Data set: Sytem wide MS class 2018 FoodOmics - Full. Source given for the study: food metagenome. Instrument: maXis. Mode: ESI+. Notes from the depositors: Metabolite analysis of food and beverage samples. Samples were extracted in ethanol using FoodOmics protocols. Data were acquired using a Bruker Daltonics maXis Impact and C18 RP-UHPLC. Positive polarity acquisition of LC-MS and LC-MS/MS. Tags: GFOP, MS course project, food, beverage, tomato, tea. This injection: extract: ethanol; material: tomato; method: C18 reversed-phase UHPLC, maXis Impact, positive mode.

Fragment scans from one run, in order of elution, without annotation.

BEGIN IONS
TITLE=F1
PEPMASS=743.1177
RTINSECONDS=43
622.029 999
623.032 149
122.096 138
105.070 116
540.003 22
624.036 22
404.152 18
220.118 17
477.988 14
313.092 12
END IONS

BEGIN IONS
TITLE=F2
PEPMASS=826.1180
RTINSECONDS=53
622.028 999
188.071 287
623.033 164
205.097 150
189.074 50
146.060 34
206.100 32
540.008 20
624.032 19
190.074 10
END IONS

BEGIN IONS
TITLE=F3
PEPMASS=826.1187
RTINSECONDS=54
622.029 999
188.071 243
623.032 170
205.097 130
189.075 42
146.061 29
206.100 21
624.039 21
540.002 17
END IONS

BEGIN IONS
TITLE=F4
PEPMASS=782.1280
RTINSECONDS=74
144.081 999
161.108 273
622.029 248
145.085 141
623.035 55
162.110 30
143.074 25
END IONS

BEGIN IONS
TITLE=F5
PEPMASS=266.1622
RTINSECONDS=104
123.044 999
222.112 271
112.114 150
85.029 98
129.139 89
124.047 81
127.039 78
145.050 77
165.055 68
158.072 50
137.060 44
147.080 42
84.081 40
119.086 38
97.029 38
105.069 33
121.063 33
145.095 30
143.084 29
159.078 28
81.035 26
129.069 26
87.045 25
156.095 25
105.034 23
223.120 23
END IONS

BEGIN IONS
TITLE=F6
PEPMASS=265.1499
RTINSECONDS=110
145.028 999
177.055 990
117.033 268
149.060 205
123.045 100
146.031 68
178.056 59
159.117 44
175.075 42
119.084 42
135.082 39
147.081 39
89.039 34
105.070 34
134.036 31
158.069 30
131.086 24
91.056 24
145.099 23
147.043 22
201.129 21
135.045 21
112.113 20
222.113 18
130.078 18
196.090 17
144.089 17
103.055 16
END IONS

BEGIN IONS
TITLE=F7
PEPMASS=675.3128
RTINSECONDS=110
231.113 999
214.086 380
158.096 356
232.117 178
188.070 149
159.101 54
215.089 46
130.065 44
168.081 38
189.074 33
233.119 27
END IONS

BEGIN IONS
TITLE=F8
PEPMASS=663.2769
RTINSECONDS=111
231.113 999
158.096 618
214.087 457
232.117 189
188.070 175
159.097 62
215.085 57
130.065 42
END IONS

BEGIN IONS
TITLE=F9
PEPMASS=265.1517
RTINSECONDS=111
177.055 999
145.028 844
117.033 287
149.059 206
146.032 69
134.037 47
178.057 43
89.039 41
123.044 37
119.085 34
91.055 26
135.043 25
131.088 23
172.087 23
175.075 21
147.082 21
248.128 18
179.060 17
183.119 16
222.112 16
144.093 15
159.081 15
135.078 14
187.113 14
118.038 13
158.074 13
129.070 12
157.103 12
END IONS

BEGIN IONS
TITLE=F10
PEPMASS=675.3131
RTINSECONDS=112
231.112 999
158.097 442
214.087 323
232.116 173
188.069 139
215.090 53
349.091 40
168.079 35
157.087 30
130.064 29
159.099 24
END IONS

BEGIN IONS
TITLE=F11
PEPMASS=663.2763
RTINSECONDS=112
231.113 999
214.087 436
158.097 407
188.072 231
232.117 165
130.064 78
159.099 71
215.089 46
168.081 39
144.079 37
233.122 31
189.071 29
END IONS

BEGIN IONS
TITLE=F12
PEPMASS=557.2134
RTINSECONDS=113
231.113 999
158.097 626
214.086 392
188.071 169
232.113 78
159.099 76
168.081 37
215.095 35
156.077 32
END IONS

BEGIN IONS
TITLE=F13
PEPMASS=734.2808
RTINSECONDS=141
381.117 999
179.070 244
137.059 214
197.080 134
376.158 91
382.117 70
180.083 69
125.060 67
373.185 64
145.054 54
203.091 50
END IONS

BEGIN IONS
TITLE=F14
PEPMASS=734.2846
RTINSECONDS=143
381.115 999
179.070 255
137.059 185
197.081 112
125.061 99
376.158 69
145.050 62
373.188 62
382.118 59
180.086 58
203.091 46
397.086 29
END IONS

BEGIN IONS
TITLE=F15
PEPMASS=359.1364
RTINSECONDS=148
137.059 999
156.081 108
179.070 107
138.065 44
168.081 43
285.121 36
229.097 35
END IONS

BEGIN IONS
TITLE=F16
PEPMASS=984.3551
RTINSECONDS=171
177.054 999
160.097 835
339.107 464
142.086 430
322.150 349
984.357 286
178.057 125
145.026 111
125.059 105
321.096 86
161.098 82
501.156 76
340.111 71
143.087 51
END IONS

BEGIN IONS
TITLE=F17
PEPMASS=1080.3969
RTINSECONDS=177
382.170 999
236.112 810
203.091 244
125.059 236
383.175 185
1080.400 155
237.117 73
204.096 45
205.071 43
185.084 38
146.083 30
384.182 29
126.061 23
129.055 18
441.135 18
584.253 17
109.028 15
438.194 15
571.236 15
99.045 13
491.213 13
143.068 13
279.103 12
END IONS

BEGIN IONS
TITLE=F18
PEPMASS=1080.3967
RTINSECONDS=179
382.170 999
236.113 728
203.091 245
125.060 237
383.172 182
1080.393 152
237.115 69
384.173 35
143.068 30
204.095 29
185.082 22
205.072 21
584.258 17
126.063 16
146.082 16
438.196 15
238.119 12
END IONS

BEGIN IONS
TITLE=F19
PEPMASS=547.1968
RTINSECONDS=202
383.129 999
385.144 469
223.094 451
545.181 269
547.198 201
384.134 189
137.095 156
386.151 97
136.073 82
207.137 74
120.079 63
545.254 58
129.100 42
228.066 41
224.095 37
179.047 35
209.147 31
191.141 31
END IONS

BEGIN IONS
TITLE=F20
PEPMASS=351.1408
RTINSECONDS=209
351.140 999
120.081 196
136.077 182
129.099 79
86.098 55
END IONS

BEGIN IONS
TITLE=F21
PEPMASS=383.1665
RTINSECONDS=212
383.166 999
129.102 124
120.082 114
203.053 65
147.117 61
70.065 60
110.070 59
137.094 45
END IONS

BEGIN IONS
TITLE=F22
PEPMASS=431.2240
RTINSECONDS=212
431.223 999
429.206 540
217.133 146
70.066 57
249.146 53
245.124 41
110.069 40
120.080 40
222.111 32
269.164 30
177.054 28
129.104 27
413.216 27
251.156 27
85.029 25
86.098 23
233.166 20
END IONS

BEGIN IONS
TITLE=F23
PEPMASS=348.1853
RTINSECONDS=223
123.044 999
222.111 618
293.186 187
165.054 105
223.115 75
124.046 72
129.139 49
137.058 49
112.112 46
202.105 27
145.049 26
164.070 18
294.191 15
109.103 14
166.093 11
107.082 11
293.139 11
143.093 10
166.062 10
167.113 10
END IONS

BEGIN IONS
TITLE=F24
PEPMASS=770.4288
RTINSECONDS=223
754.433 999
752.420 653
755.436 383
753.422 326
590.367 221
770.432 153
592.382 115
756.440 70
591.370 68
303.051 47
593.381 37
253.196 33
430.334 31
156.100 25
608.380 22
136.077 19
766.883 19
589.366 19
145.048 16
127.037 15
435.275 14
128.069 14
410.301 14
755.348 14
757.432 14
767.400 13
255.213 13
610.393 11
END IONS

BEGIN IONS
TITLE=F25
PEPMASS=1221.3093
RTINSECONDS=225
1210.582 999
303.049 200
1211.588 163
754.433 51
1212.585 38
1048.524 29
304.054 29
465.103 29
592.385 25
544.224 20
430.325 18
END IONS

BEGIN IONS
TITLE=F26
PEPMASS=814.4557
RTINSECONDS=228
574.371 999
605.365 915
435.272 627
255.210 615
575.375 430
135.080 402
606.370 342
634.392 249
436.278 214
557.347 208
545.345 182
273.221 159
149.095 132
256.213 129
147.079 110
635.395 84
558.349 82
576.380 81
365.283 79
607.371 75
161.131 63
546.350 56
383.290 52
814.451 48
592.382 47
123.081 40
136.083 40
147.118 40
END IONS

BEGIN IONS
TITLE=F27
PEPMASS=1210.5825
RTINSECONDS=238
1210.582 999
163.037 37
356.189 30
647.167 28
END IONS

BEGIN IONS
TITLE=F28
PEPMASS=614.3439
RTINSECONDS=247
593.385 999
594.388 261
611.396 260
256.213 126
255.209 123
436.276 120
592.382 85
612.399 79
435.272 45
595.391 43
546.350 43
575.377 30
437.278 29
161.132 28
273.220 26
162.135 22
147.116 19
156.102 18
274.223 15
257.216 15
610.394 14
547.350 14
576.361 12
120.081 12
229.155 11
165.091 11
END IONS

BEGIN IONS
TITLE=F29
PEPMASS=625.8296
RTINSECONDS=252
623.029 999
622.027 530
624.032 176
541.007 97
540.007 92
477.989 54
393.971 46
558.011 45
455.982 33
169.135 29
559.026 29
592.386 28
255.211 28
475.994 28
415.969 27
504.763 26
129.101 26
478.989 26
413.976 25
575.354 24
351.958 23
623.305 22
542.017 21
331.954 20
163.037 20
110.072 20
394.975 20
435.270 18
END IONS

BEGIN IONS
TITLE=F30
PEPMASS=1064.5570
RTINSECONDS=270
273.221 999
417.336 749
163.060 602
1064.561 564
145.049 503
255.210 501
903.493 349
435.276 308
579.390 289
325.111 270
418.341 203
274.223 195
399.324 148
904.498 140
256.213 139
127.038 134
167.108 134
415.322 121
580.389 85
416.352 85
400.333 81
436.277 80
115.075 70
741.437 69
85.029 68
97.030 67
271.200 59
905.504 57
END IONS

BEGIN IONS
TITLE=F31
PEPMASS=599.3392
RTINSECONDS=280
599.339 999
86.096 180
597.359 137
225.122 98
421.736 86
596.344 71
237.132 63
476.227 59
243.134 59
413.721 58
413.223 56
590.325 54
422.226 33
589.311 33
255.112 33
350.223 31
269.125 31
163.038 29
159.090 28
120.079 27
244.135 27
169.137 27
477.229 26
313.120 25
378.187 24
END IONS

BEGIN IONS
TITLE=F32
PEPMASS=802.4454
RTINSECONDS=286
802.447 999
514.370 304
289.087 84
689.356 79
515.373 79
368.196 67
653.264 59
253.160 55
652.255 55
757.313 43
558.275 43
174.060 40
401.289 40
613.262 40
86.098 39
559.287 36
201.124 36
129.101 34
402.174 30
END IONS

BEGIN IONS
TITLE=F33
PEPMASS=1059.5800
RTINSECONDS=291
1059.581 999
350.221 12
687.339 12
401.345 11
237.136 11
610.373 10
322.217 10
704.369 10
926.543 9
440.276 8
243.137 8
273.217 7
145.053 7
225.121 6
356.218 6
END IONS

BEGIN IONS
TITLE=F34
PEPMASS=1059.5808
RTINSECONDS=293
1059.582 999
687.339 22
225.123 20
944.551 16
END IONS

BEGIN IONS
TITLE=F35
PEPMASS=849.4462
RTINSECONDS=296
136.075 999
297.107 345
129.102 211
339.202 195
368.230 175
499.271 152
297.191 91
137.081 87
502.265 80
833.462 71
298.113 67
200.140 64
119.049 58
423.271 53
169.096 49
350.221 49
503.275 48
280.082 46
299.169 46
240.135 45
235.143 45
471.271 44
141.099 44
628.865 42
369.228 40
91.056 39
800.439 39
500.270 38
END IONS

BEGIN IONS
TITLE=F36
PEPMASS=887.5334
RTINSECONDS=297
887.534 999
515.296 37
237.134 31
136.075 26
225.123 22
243.134 18
532.331 18
516.301 17
350.224 16
694.443 15
254.162 15
609.372 14
533.326 13
722.456 10
418.243 10
356.218 9
86.098 9
695.465 9
212.137 8
740.447 8
END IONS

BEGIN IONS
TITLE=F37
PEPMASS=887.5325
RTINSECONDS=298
887.533 999
515.296 57
350.215 36
237.135 33
225.123 30
516.299 28
532.327 25
609.372 23
740.472 22
212.142 20
136.076 19
129.103 18
694.462 17
86.099 17
243.134 17
356.225 16
533.330 15
END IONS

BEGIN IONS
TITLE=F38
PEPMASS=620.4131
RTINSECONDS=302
540.004 999
477.987 400
558.018 360
475.992 214
455.986 200
413.976 153
393.971 153
541.007 131
415.970 124
255.212 93
457.983 90
351.958 61
331.954 61
435.278 51
269.939 50
289.946 50
391.975 49
559.017 45
353.957 43
574.369 39
311.950 38
287.948 37
274.931 36
373.961 35
140.107 34
395.967 34
478.997 33
329.960 32
END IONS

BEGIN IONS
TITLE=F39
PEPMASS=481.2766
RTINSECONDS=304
481.279 999
479.260 354
END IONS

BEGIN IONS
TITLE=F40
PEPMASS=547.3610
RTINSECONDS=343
547.360 999
545.342 217
END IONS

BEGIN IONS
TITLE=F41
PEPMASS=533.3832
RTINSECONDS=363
533.380 999
531.362 445
184.073 360
END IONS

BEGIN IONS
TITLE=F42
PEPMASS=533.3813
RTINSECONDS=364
533.381 999
531.363 439
184.074 51
END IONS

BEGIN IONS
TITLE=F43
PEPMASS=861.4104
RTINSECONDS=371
861.408 999
261.221 37
439.189 37
262.226 29
537.307 28
163.061 20
354.271 18
353.263 18
358.165 17
439.687 15
699.351 14
145.051 13
263.230 10
355.273 9
858.898 9
336.264 8
244.215 8
440.193 8
END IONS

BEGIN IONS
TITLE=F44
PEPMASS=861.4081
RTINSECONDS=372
861.408 999
261.223 34
439.191 29
163.059 24
699.364 23
439.693 22
262.226 21
354.270 18
440.196 12
700.367 11
135.116 10
353.263 10
END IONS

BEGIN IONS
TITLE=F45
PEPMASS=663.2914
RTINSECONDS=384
337.274 999
155.010 235
338.278 214
173.021 45
229.050 43
339.279 42
309.010 42
211.034 39
319.267 37
661.430 36
234.980 31
98.984 28
473.271 28
336.256 25
156.014 25
END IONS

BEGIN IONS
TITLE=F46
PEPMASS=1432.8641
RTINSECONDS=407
478.293 999
337.274 281
479.296 246
460.282 131
338.276 57
480.298 46
461.284 29
417.243 22
216.061 18
955.583 18
306.281 12
263.238 11
END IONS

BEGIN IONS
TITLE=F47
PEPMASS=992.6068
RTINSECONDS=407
520.339 999
337.274 200
184.073 192
478.292 161
521.344 134
522.257 103
104.107 72
500.276 65
460.285 63
502.333 57
338.278 54
473.201 40
457.233 36
479.291 35
542.322 33
501.283 28
871.423 25
461.203 25
515.373 20
155.012 19
339.277 18
518.325 17
458.238 17
872.417 17
461.289 16
483.241 15
END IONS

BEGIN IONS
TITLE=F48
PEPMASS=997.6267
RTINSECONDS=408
520.341 999
521.344 313
184.074 167
104.107 65
522.347 43
502.332 38
503.336 14
542.321 12
185.076 12
END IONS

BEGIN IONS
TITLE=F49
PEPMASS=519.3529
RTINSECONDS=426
184.074 999
263.237 239
337.275 174
245.227 126
109.101 62
124.999 55
185.077 47
123.117 44
121.101 42
95.087 36
137.132 35
175.149 33
459.249 32
264.241 31
338.279 30
163.147 30
165.165 29
81.070 28
147.116 28
104.107 26
135.118 25
149.131 24
161.133 23
133.101 23
86.097 21
339.291 20
107.087 19
93.070 18
END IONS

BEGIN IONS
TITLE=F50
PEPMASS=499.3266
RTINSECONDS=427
184.073 999
459.248 266
104.107 170
496.340 147
339.291 86
497.344 66
195.004 65
460.252 65
185.078 64
124.999 49
441.238 45
313.268 42
478.324 34
186.080 27
475.220 27
379.279 25
END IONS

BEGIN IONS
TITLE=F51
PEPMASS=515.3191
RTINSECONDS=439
515.319 999
513.356 224
312.291 191
184.075 157
255.233 76
313.294 52
123.117 40
512.324 37
END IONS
